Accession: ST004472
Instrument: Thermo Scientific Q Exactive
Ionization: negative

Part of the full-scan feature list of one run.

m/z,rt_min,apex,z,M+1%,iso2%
132.900,7.76,1.3e5,-,-,-
227.023,7.76,1.2e5,1,21,-
89.035,7.76,8.8e4,-,-,-
209.057,7.76,8.6e4,-,-,-
375.114,7.76,8.3e4,-,-,-
158.061,7.76,8.2e4,-,-,-
286.038,7.76,7.0e4,-,-,-
231.065,7.76,6.9e4,-,-,-
159.905,7.76,6.8e4,-,-,-
159.025,7.76,6.8e4,-,-,-
223.038,7.76,6.4e4,-,-,-
242.078,7.76,6.3e4,-,-,-
192.958,7.76,6.2e4,-,-,-
145.050,7.76,6.1e4,-,-,-
112.015,7.76,5.9e4,-,-,-
194.046,7.76,5.8e4,-,-,-
328.085,7.76,5.7e4,-,-,-
145.040,7.76,5.6e4,-,-,-
273.047,7.76,4.8e4,-,-,-
162.842,7.76,4.7e4,-,-,-
226.014,7.76,4.5e4,-,-,-
154.881,7.76,4.3e4,-,-,-
74.024,7.78,3.9e5,-,-,-
134.047,7.78,3.7e5,-,-,-
223.029,7.78,3.6e5,-,-,-
329.152,7.78,3.3e5,1,18,-
302.066,7.78,3.0e5,-,-,-
115.076,7.78,3.0e5,1,7,-
207.047,7.78,2.8e5,-,-,-
121.032,7.78,2.6e5,-,-,-
89.043,7.78,2.1e5,-,-,-
152.883,7.78,1.3e5,-,-,-
138.056,7.78,1.2e5,-,-,-
329.922,7.78,9.2e4,-,-,-
304.063,7.78,8.7e4,-,-,-
152.035,7.78,6.5e4,-,-,-
235.042,7.78,6.5e4,-,-,-
282.109,7.78,5.9e4,-,-,-
186.040,7.78,5.7e4,-,-,-
326.110,7.78,5.2e4,-,-,-
185.118,7.78,4.9e4,-,-,-
318.086,7.78,4.7e4,-,-,-
242.103,7.78,4.7e4,-,-,-
216.078,7.78,4.3e4,-,-,-
221.139,7.78,4.2e4,-,-,-
211.084,7.78,4.1e4,-,-,-
120.045,7.78,4.1e4,-,-,-
172.098,7.78,3.9e4,-,-,-
225.026,7.81,3.3e5,-,-,-
105.038,7.81,2.3e5,-,-,-
261.067,7.81,1.8e5,-,-,-
175.001,7.81,1.5e5,-,-,-
218.933,7.81,1.4e5,-,-,-
151.062,7.81,1.1e5,-,-,-
282.984,7.81,7.1e4,-,-,-
192.030,7.81,6.7e4,-,-,-
186.958,7.81,6.6e4,-,-,-
188.955,7.81,6.6e4,-,-,-
204.046,7.81,5.9e4,-,-,-
213.052,7.81,5.5e4,-,-,-
108.045,7.81,5.3e4,-,-,-
165.050,7.81,5.1e4,-,-,-
211.036,7.81,4.7e4,-,-,-
220.929,7.81,4.7e4,-,-,-
193.911,7.81,4.7e4,-,-,-
168.030,7.81,4.1e4,-,-,-
87.045,7.83,3.5e5,-,-,-
146.025,7.83,2.4e5,1,11,-
123.048,7.83,2.0e5,-,-,-
134.036,7.83,1.4e5,-,-,-
150.886,7.83,1.2e5,-,-,-
182.057,7.83,1.2e5,-,-,-
165.019,7.83,7.6e4,-,-,-
137.024,7.83,7.4e4,-,-,-
122.061,7.83,7.1e4,-,-,-
340.943,7.83,5.9e4,-,-,-
246.913,7.83,5.6e4,-,-,-
317.058,7.83,5.5e4,-,-,-
173.093,7.83,5.4e4,-,-,-
96.009,7.83,5.4e4,-,-,-
153.059,7.83,4.7e4,-,-,-
196.073,7.83,4.7e4,-,-,-
217.030,7.83,4.3e4,-,-,-
284.981,7.83,4.3e4,-,-,-
186.924,7.83,4.3e4,-,-,-
144.111,7.83,3.8e4,-,-,-
171.830,7.85,1.1e5,-,-,-
319.056,7.85,6.6e4,-,-,-
231.062,7.85,4.7e4,-,-,-
113.036,7.85,4.4e4,-,-,-
131.090,7.85,4.3e4,-,-,-
244.916,7.85,4.2e4,-,-,-
297.014,7.85,4.0e4,-,-,-
98.025,7.88,1.9e5,-,-,-
173.829,7.88,6.8e4,-,-,-
280.987,7.88,5.8e4,-,-,-
310.973,7.88,5.0e4,-,-,-
159.066,7.88,4.9e4,-,-,-
216.088,7.88,4.3e4,-,-,-
200.174,7.88,4.1e4,-,-,-
208.845,7.88,3.9e4,-,-,-
143.107,7.90,3.8e5,-,-,-
139.984,7.90,1.7e5,-,-,-
85.999,7.90,1.4e5,-,-,-
250.048,7.90,8.9e4,-,-,-
293.028,7.90,5.7e4,-,-,-
252.045,7.90,5.3e4,-,-,-
160.040,7.90,4.0e4,-,-,-
129.092,7.92,1.8e5,-,-,-
219.141,7.92,9.4e4,-,-,-
156.018,7.92,8.0e4,-,-,-
218.935,7.92,6.8e4,-,-,-
156.066,7.92,4.6e4,-,-,-
171.832,7.95,1.7e5,-,-,-
141.070,7.95,4.7e4,-,-,-
250.981,7.97,2.9e5,-,-,-
245.053,7.97,6.6e4,-,-,-
95.980,8.00,1.0e5,-,-,-
118.030,8.00,9.9e4,-,-,-
209.934,8.00,7.5e4,-,-,-
270.798,8.00,4.4e4,-,-,-
235.072,8.02,3.4e5,1,11,-
210.931,8.02,3.1e5,-,-,-
252.978,8.02,9.9e4,-,-,-
183.069,8.02,7.7e4,-,-,-
210.842,8.02,5.8e4,-,-,-
268.801,8.05,6.9e4,-,-,-
253.033,8.05,5.7e4,-,-,-
245.060,8.07,1.5e5,-,-,-
96.977,8.09,6.6e4,-,-,-
311.104,8.09,6.5e4,-,-,-
255.089,8.09,6.0e4,-,-,-
266.804,8.09,4.3e4,-,-,-
156.001,8.12,1.3e5,-,-,-
193.013,8.12,8.3e4,-,-,-
411.107,8.12,7.1e4,-,-,-
435.152,8.12,6.1e4,-,-,-
375.131,8.12,5.3e4,-,-,-
114.031,8.12,4.3e4,-,-,-
156.998,8.14,9.6e4,-,-,-
136.991,8.14,6.9e4,-,-,-
359.151,8.14,6.2e4,-,-,-
156.005,8.14,5.9e4,-,-,-
79.939,8.19,7.4e4,-,-,-
176.983,8.19,5.1e4,-,-,-
121.974,8.19,4.0e4,-,-,-
232.924,8.22,4.9e4,-,-,-
218.053,8.22,4.8e4,-,-,-
235.953,8.24,2.5e5,-,-,-
286.912,8.24,8.4e4,-,-,-
281.108,8.24,7.1e4,-,-,-
187.087,8.24,4.2e4,-,-,-
226.801,8.27,5.8e4,-,-,-
244.109,8.31,1.7e5,-,-,-
199.059,8.31,4.5e4,-,-,-
163.082,8.34,1.1e5,-,-,-
183.092,8.36,4.4e4,-,-,-
141.070,8.39,5.4e4,-,-,-
174.036,8.46,1.5e5,-,-,-
137.892,8.46,9.0e4,-,-,-
176.033,8.46,5.0e4,-,-,-
140.964,8.49,5.4e4,-,-,-
106.041,8.51,3.4e5,-,-,-
177.905,8.54,4.6e4,-,-,-
172.088,8.54,4.5e4,-,-,-
127.001,8.58,7.9e4,-,-,-
259.113,8.63,1.4e5,1,16,-
176.002,8.66,1.8e5,-,-,-
313.098,8.66,9.9e4,-,-,-
153.103,8.68,2.4e5,-,-,-
278.000,8.68,1.1e5,-,-,-
229.072,8.68,5.2e4,-,-,-
336.135,8.70,1.5e5,1,20,-
236.953,8.70,9.5e4,-,-,-
89.051,8.73,1.0e5,-,-,-
185.043,8.73,9.4e4,-,-,-
141.070,8.73,6.7e4,-,-,-
128.900,8.73,4.4e4,-,-,-
195.906,8.73,3.9e4,-,-,-
88.997,8.78,1.1e5,-,-,-
89.051,8.83,6.7e4,-,-,-
206.046,8.83,4.5e4,-,-,-
156.965,8.83,4.2e4,-,-,-
198.892,8.85,5.0e4,-,-,-
74.962,8.85,4.6e4,-,-,-
128.035,8.87,2.7e5,1,7,-
180.926,8.87,4.3e4,-,-,-
150.948,8.87,4.0e4,-,-,-
123.989,8.90,8.9e4,-,-,-
140.964,8.90,6.4e4,-,-,-
84.045,8.90,5.1e4,-,-,-
223.020,8.90,4.3e4,-,-,-
181.009,8.92,7.7e4,-,-,-
132.982,8.92,5.2e4,-,-,-
283.023,8.97,6.7e4,-,-,-
307.068,8.97,6.2e4,-,-,-
285.086,9.00,3.6e5,1,15,-
171.139,9.00,3.3e5,-,-,-
186.103,9.00,3.3e5,-,-,-
225.064,9.00,1.8e5,-,-,-
